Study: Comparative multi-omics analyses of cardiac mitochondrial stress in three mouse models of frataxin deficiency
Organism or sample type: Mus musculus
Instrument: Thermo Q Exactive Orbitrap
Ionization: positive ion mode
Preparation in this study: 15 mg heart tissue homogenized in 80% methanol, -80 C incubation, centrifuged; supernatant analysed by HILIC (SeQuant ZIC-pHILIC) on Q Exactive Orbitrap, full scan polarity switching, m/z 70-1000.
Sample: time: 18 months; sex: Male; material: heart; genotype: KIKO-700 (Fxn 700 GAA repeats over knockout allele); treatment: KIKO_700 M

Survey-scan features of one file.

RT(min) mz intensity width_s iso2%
12.61 140.011 3.3e5 15 -
12.61 146.981 1.3e5 45 -
12.61 202.108 1.3e5 14 -
12.61 196.961 1.3e5 11 -
12.61 294.938 5.0e4 13 -
12.61 392.915 5.0e4 11 -
12.61 507.919 4.6e4 13 -
12.61 409.942 4.0e4 10 -
12.61 414.898 4.0e4 15 -
12.61 146.027 3.7e4 11 -
12.61 311.964 3.4e4 11 -
12.61 605.896 3.1e4 6 -
12.63 433.888 2.0e5 14 -
12.63 98.984 1.9e5 19 -
12.63 116.011 1.6e5 16 -
12.63 357.934 8.7e4 21 -
12.63 213.016 8.5e4 14 -
12.63 142.087 8.2e4 33 -
12.63 353.921 7.4e4 15 -
12.63 400.901 6.1e4 14 -
12.63 528.840 5.1e4 19 -
12.63 212.033 3.8e4 10 -
12.63 459.903 3.6e4 10 -
12.63 613.160 3.5e4 8 -
12.65 438.843 3.4e5 15 -
12.65 144.982 2.8e5 44 -
12.65 336.894 2.0e5 14 -
12.65 192.033 1.8e5 14 -
12.65 239.139 1.5e5 62 -
12.65 414.885 1.4e5 20 -
12.65 460.825 8.3e4 15 -
12.65 123.044 5.4e4 14 -
12.65 218.943 4.9e4 19 -
12.65 221.021 3.5e4 11 -
12.65 161.993 3.4e4 14 -
12.65 464.082 3.2e4 9 -
12.65 214.099 3.0e4 41 -
12.67 430.862 1.2e5 25 -
12.67 140.046 3.1e4 341 -
12.69 242.043 1.1e5 13 -
12.69 224.032 1.0e5 13 -
12.69 358.876 6.2e4 42 -
12.69 145.050 5.6e4 20 -
12.69 265.009 5.4e4 11 -
12.69 120.966 3.9e4 19 -
12.69 404.942 3.2e4 14 -
12.69 122.086 3.1e4 31 -
12.69 497.964 2.9e4 15 -
12.72 263.053 1.6e5 14 -
12.72 137.059 5.8e4 272 -
12.72 382.960 5.5e4 13 -
12.72 113.035 3.2e4 350 -
12.72 320.020 3.0e4 10 -
12.74 207.006 3.4e5 14 -
12.74 260.053 2.4e5 18 -
12.74 416.873 1.2e5 36 -
12.74 206.066 1.0e5 13 -
12.74 276.108 5.3e4 18 -
12.74 291.119 4.7e4 13 -
12.74 502.919 4.0e4 18 -
12.74 480.937 4.0e4 17 -
12.74 399.987 3.1e4 14 -
12.76 285.035 4.8e4 15 -
12.78 298.993 7.9e4 21 -
12.78 545.013 2.8e4 9 -
12.78 485.046 2.7e4 8 -
12.80 225.016 2.3e5 18 -
12.80 166.050 1.3e5 63 -
12.80 402.057 4.9e4 21 -
12.82 262.140 1.6e5 14 -
12.82 503.057 8.1e4 10 -
12.82 688.068 3.7e4 23 -
12.82 366.081 3.2e4 14 -
12.82 313.112 3.0e4 10 -
12.82 566.995 2.9e4 10 -
12.82 710.050 2.7e4 15 -
12.84 306.095 1.1e5 17 -
12.84 284.053 3.9e4 19 -
12.87 543.050 2.3e5 13 -
12.87 402.978 1.6e5 20 -
12.87 127.039 6.6e4 19 -
12.87 290.146 5.0e4 14 -
12.87 494.939 4.9e4 21 -
12.87 130.098 2.8e4 84 -
12.89 521.068 2.9e5 13 -
12.89 305.001 1.6e5 23 -
12.89 322.090 1.1e5 13 -
12.89 631.150 8.7e4 13 -
12.89 565.032 8.7e4 14 -
12.89 266.043 7.6e4 12 -
12.89 478.961 4.7e4 19 -
12.89 578.928 3.1e4 16 -
12.89 269.117 3.1e4 14 -
12.89 424.960 3.0e4 17 -
12.91 305.081 4.8e4 16 -
12.91 176.148 4.3e4 19 -
12.91 266.160 3.1e4 29 -
12.93 484.606 3.6e4 11 -
12.93 500.957 2.9e4 18 -
12.95 273.037 9.3e4 13 -
12.95 221.150 4.4e4 18 -
12.95 237.016 3.1e4 14 -
12.97 219.006 5.5e4 14 -
12.97 313.030 5.1e4 16 -
13.00 151.626 7.5e4 11 -
13.06 330.073 6.9e4 36 -
13.06 338.902 4.4e4 36 -
13.06 449.078 4.2e4 12 -
13.06 360.141 3.7e4 18 -
13.06 297.917 3.6e4 16 -
13.08 427.096 1.8e5 13 -
13.08 240.925 1.5e5 24 -
13.08 183.975 1.2e5 23 -
13.08 316.962 7.6e4 51 -
13.08 164.930 6.6e4 17 -
13.08 452.844 6.4e4 17 -
13.08 688.139 6.2e4 13 -
13.08 460.838 5.8e4 16 -
13.08 380.859 5.6e4 16 -
13.08 438.856 5.1e4 22 -
13.08 395.894 4.0e4 21 -
13.08 436.867 4.0e4 17 -
13.11 142.948 3.8e5 21 -
13.11 243.074 4.7e4 31 -
13.11 382.866 4.1e4 14 -
13.11 379.916 3.1e4 20 -
13.13 262.907 1.7e5 18 -
13.13 416.374 6.7e4 183 -
13.13 360.884 5.0e4 18 -
13.13 193.002 2.8e4 303 -
13.15 301.153 3.0e5 19 -
13.15 332.075 3.8e4 27 -
13.15 275.935 3.1e4 48 -
13.15 158.922 3.0e4 20 -
13.15 204.148 3.0e4 19 -
13.15 122.086 2.7e4 6 -
13.15 148.004 2.7e4 22 -
13.17 177.103 4.3e4 105 -
13.19 103.087 1.2e5 382 -
13.21 178.993 7.9e4 13 -
13.21 300.984 4.3e4 50 -
13.21 302.156 3.0e4 19 -
13.24 506.007 5.4e4 9 -
13.24 311.980 4.2e4 13 -
13.24 296.002 3.5e4 13 -
13.24 255.029 3.4e4 13 -
13.28 152.057 3.2e5 15 -
13.28 160.076 8.0e4 103 -
13.28 617.101 3.7e4 21 -
13.30 147.113 1.0e5 22 -
13.30 190.098 6.7e4 78 -
13.30 589.045 6.0e4 18 -
13.30 375.224 3.9e4 13 -
13.30 114.062 3.7e4 137 -
13.30 494.938 3.6e4 22 -
13.32 366.097 5.6e4 13 -
13.32 727.124 4.3e4 12 -
13.32 668.059 3.0e4 12 -
13.32 478.961 2.8e4 22 -
13.34 584.090 2.8e5 15 -
13.34 624.096 2.5e5 12 -
13.34 646.078 1.3e5 13 -
13.34 284.197 4.2e4 55 -
13.36 405.010 1.9e5 15 -
13.36 284.053 1.9e5 15 -
13.36 422.036 1.6e5 19 -
13.36 322.090 8.3e4 13 -
13.36 665.040 5.1e4 14 -
13.36 906.108 3.1e4 8 -
13.38 260.053 1.8e5 15 -
13.38 98.984 1.7e5 17 -
13.38 359.085 1.6e5 17 -
13.38 266.043 1.3e5 15 -
13.38 565.032 1.2e5 17 -
13.38 781.097 8.2e4 12 -
13.38 109.029 7.1e4 17 -
13.38 298.993 6.8e4 17 -
13.38 503.057 6.3e4 12 -
13.38 538.082 5.6e4 15 -
13.38 364.100 4.0e4 13 -
13.38 849.076 3.8e4 12 -
13.38 884.126 3.7e4 9 -
13.38 494.108 3.7e4 19 -
13.38 402.057 3.1e4 15 -
13.41 140.011 2.7e5 17 -
13.41 803.080 8.3e4 13 -
13.41 306.095 7.4e4 14 -
13.41 340.011 4.2e4 15 -
13.43 389.096 3.0e5 14 -
13.43 242.043 6.9e4 17 -
13.43 825.062 5.7e4 13 -
13.43 302.064 4.6e4 19 -
13.43 827.094 3.1e4 10 -
13.45 160.061 5.4e4 16 -
13.45 437.988 3.2e4 21 -
13.49 255.098 1.9e5 44 -
13.49 173.071 3.7e4 92 -
13.51 185.129 1.5e5 11 -
13.51 309.166 8.6e4 35 -
13.51 214.647 5.0e4 13 -
13.51 768.034 3.5e4 12 -
13.54 305.001 1.9e5 23 -
13.54 402.978 1.8e5 26 -
13.54 744.084 1.6e5 17 -
13.54 554.123 6.4e4 13 -
13.54 318.059 5.8e4 22 -
13.54 277.103 5.2e4 14 -
13.54 424.960 4.5e4 26 -
13.56 566.079 3.3e4 12 -
13.60 320.109 2.9e4 11 -
13.62 240.925 7.1e4 18 -
13.65 218.985 7.7e4 66 -
13.65 297.917 4.7e4 21 -
13.65 525.031 3.6e4 26 -
13.65 300.984 3.2e4 57 -
13.65 340.224 2.8e4 14 -
13.67 529.987 1.3e5 17 -
13.67 290.099 1.2e5 21 -
13.67 262.907 1.0e5 16 -
13.67 373.912 3.7e4 21 -
13.67 551.969 2.7e4 7 -
13.69 340.081 1.8e5 20 -
13.69 263.088 1.2e5 14 -
13.69 571.000 7.2e4 34 -
13.69 288.048 5.9e4 22 -
13.69 252.993 5.5e4 12 -
13.69 362.063 4.0e4 18 -
13.69 373.322 3.3e4 346 -
13.69 228.171 3.1e4 28 -
13.69 295.997 3.0e4 14 -
13.69 370.053 3.0e4 49 -
13.69 357.934 2.9e4 14 -
13.69 285.070 2.8e4 9 -
13.71 176.038 6.6e4 17 -
13.71 189.150 4.9e4 20 -
13.78 209.129 5.3e4 25 -
13.78 195.032 3.3e4 195 -
13.78 172.133 3.1e4 293 -
13.78 394.092 2.8e4 10 -
13.80 179.630 2.1e5 21 -
13.80 274.015 6.9e4 17 -
13.80 180.045 3.3e4 121 -
13.80 114.071 3.3e4 203 -
13.82 153.102 4.2e4 363 -
13.82 270.149 3.2e4 69 -
13.82 158.165 2.9e4 35 -
13.82 306.094 2.9e4 10 -
13.84 130.087 2.6e5 25 -
13.84 298.188 2.4e5 16 -
13.84 205.155 1.1e5 16 -
13.84 190.157 7.8e4 18 -
13.84 145.097 6.0e4 300 -
13.84 637.117 4.6e4 14 -
13.84 735.094 4.0e4 17 -
13.84 404.176 2.7e4 17 -
13.86 307.084 3.5e5 9 -
13.86 291.703 8.6e4 25 -
13.86 249.072 7.8e4 14 -
13.86 144.139 6.7e4 28 -
13.86 651.108 6.1e4 16 -
13.86 189.167 4.3e4 18 -
13.86 308.082 2.7e4 6 -
13.89 175.144 3.0e5 16 -
13.89 70.570 3.2e4 14 -
13.91 657.125 1.3e5 21 -
13.91 749.084 5.7e4 14 -
13.93 556.139 5.3e4 15 -
13.95 333.169 3.4e4 76 -
14.00 193.132 3.6e4 28 -
14.00 114.063 2.9e4 43 -
14.02 604.106 1.7e5 15 15
14.02 157.170 2.9e4 49 -
14.04 238.038 4.4e4 15 -
14.04 626.088 3.5e4 15 -
14.06 207.078 2.8e4 257 -
14.08 142.948 3.2e5 32 -
14.08 127.087 8.2e4 408 -
14.08 288.229 2.9e4 19 -
14.15 689.067 1.6e5 15 -
14.15 590.091 4.4e4 16 -
14.15 305.098 4.0e4 16 -
14.17 164.930 1.3e5 30 -
14.17 183.975 1.2e5 35 -
14.17 262.907 1.1e5 30 -
14.17 279.006 4.7e4 36 -
14.17 444.032 4.0e4 15 -
14.22 663.143 2.9e4 12 -
14.24 146.104 8.0e4 72 -
14.24 263.088 5.7e4 16 -
14.24 143.118 5.6e4 365 -
14.24 711.049 3.8e4 16 -
14.24 242.162 3.6e4 16 -
14.29 213.121 4.3e4 16 -
14.29 263.028 3.9e4 65 -
14.29 158.922 2.8e4 50 -
14.31 313.064 2.6e5 15 -
14.31 259.961 5.4e4 35 -
14.31 433.024 3.5e4 9 -
14.31 203.007 3.0e4 64 -
14.33 134.045 1.1e5 22 -
14.33 128.954 6.5e4 31 -
14.33 335.046 3.0e4 12 -
14.35 397.103 7.4e4 17 -
14.38 249.072 1.3e5 15 -
14.40 412.005 6.2e4 13 -
14.40 271.054 2.9e4 15 -
14.42 606.121 3.0e4 13 -
14.44 336.140 4.7e4 17 -
14.47 332.020 8.1e4 16 -
14.49 385.068 3.5e5 13 4
14.49 746.100 1.5e5 17 -
14.49 509.973 6.9e4 13 -
14.49 350.031 4.6e4 13 -
14.49 735.076 4.0e4 9 -
14.49 768.081 3.1e4 19 -
14.53 316.952 4.2e4 23 -
14.55 260.002 8.0e4 19 -
14.55 158.621 5.9e4 17 -
14.55 133.028 5.1e4 13 -
14.58 606.086 6.4e4 16 -
14.58 257.933 5.2e4 17 -
14.58 479.962 5.1e4 16 -
14.58 252.977 4.5e4 13 -
14.58 705.066 3.5e4 11 -
14.60 360.013 3.6e5 17 -
14.60 355.058 1.4e5 17 -
14.60 137.983 8.8e4 15 -
14.60 320.020 5.2e4 16 -
14.62 183.965 1.9e5 21 -
14.62 262.888 1.2e5 20 -
14.62 244.024 4.4e4 20 -
14.62 356.076 3.9e4 23 -
14.62 390.080 3.8e4 20 -
14.64 204.033 7.7e4 16 -
14.64 444.032 7.1e4 22 -
14.67 142.939 2.4e5 21 -
14.67 381.995 3.2e4 24 -
14.71 164.921 8.6e4 24 -
14.73 133.097 4.2e5 24 -
14.73 262.898 5.1e4 11 -
14.76 139.018 4.2e4 278 -
14.76 327.086 3.2e4 12 -
14.78 189.135 1.7e5 20 -
14.82 290.208 8.1e4 23 -
14.82 134.071 5.2e4 361 -
14.85 262.907 8.0e4 57 -
14.85 203.151 5.5e4 19 -
14.85 297.917 3.6e4 51 -
14.87 240.925 4.4e4 51 -
14.87 279.006 3.7e4 68 -
14.87 114.063 3.2e4 54 -
14.89 120.102 3.2e4 289 -
14.91 356.059 3.0e4 19 -
14.98 123.594 6.9e4 11 -
15.00 275.025 3.2e4 20 -
15.00 215.016 3.0e4 19 -
15.03 356.957 5.1e4 20 -
15.03 258.980 4.4e4 22 -
15.03 297.057 4.3e4 19 -
15.03 354.008 3.7e4 19 -
15.05 297.007 4.5e4 19 -
15.07 236.998 3.6e5 19 -
15.07 313.035 3.3e4 23 -
15.09 316.052 1.0e5 19 14
15.09 268.163 1.0e5 27 -
15.09 247.179 6.7e4 20 -
15.09 260.172 4.6e4 23 -
15.12 328.058 7.9e4 16 -
15.14 306.076 2.3e5 16 -
15.14 246.192 3.7e4 24 -
15.21 229.155 9.1e4 12 -
15.21 218.139 3.1e4 27 -
15.25 446.085 5.6e4 15 -
15.30 424.102 1.8e5 15 -
15.32 584.043 2.8e4 14 -
15.34 486.064 2.0e5 16 -
15.34 508.046 5.9e4 15 -
15.39 487.214 4.0e4 22 -
15.41 247.004 2.7e4 56 -
15.45 166.052 3.8e4 69 -
15.48 147.113 3.8e5 5 -
15.48 160.097 4.4e4 357 -
15.50 340.020 3.4e4 18 -
15.52 325.161 1.0e5 20 -
15.52 243.984 2.8e4 54 -
15.66 174.124 5.2e4 18 -
15.66 156.139 3.3e4 354 -
15.66 114.062 2.9e4 153 -
15.68 159.611 8.4e4 8 -
15.70 74.071 1.1e5 88 -
15.70 149.117 6.3e4 23 -
15.70 99.092 4.5e4 28 -
15.70 111.092 3.4e4 352 -
15.73 147.107 1.1e5 22 -
15.73 100.112 6.6e4 383 -
15.73 163.087 2.8e4 293 -
15.75 169.095 4.1e5 24 -
15.75 147.118 9.3e4 19 -
15.75 286.108 6.8e4 22 -
15.75 413.165 6.5e4 16 -
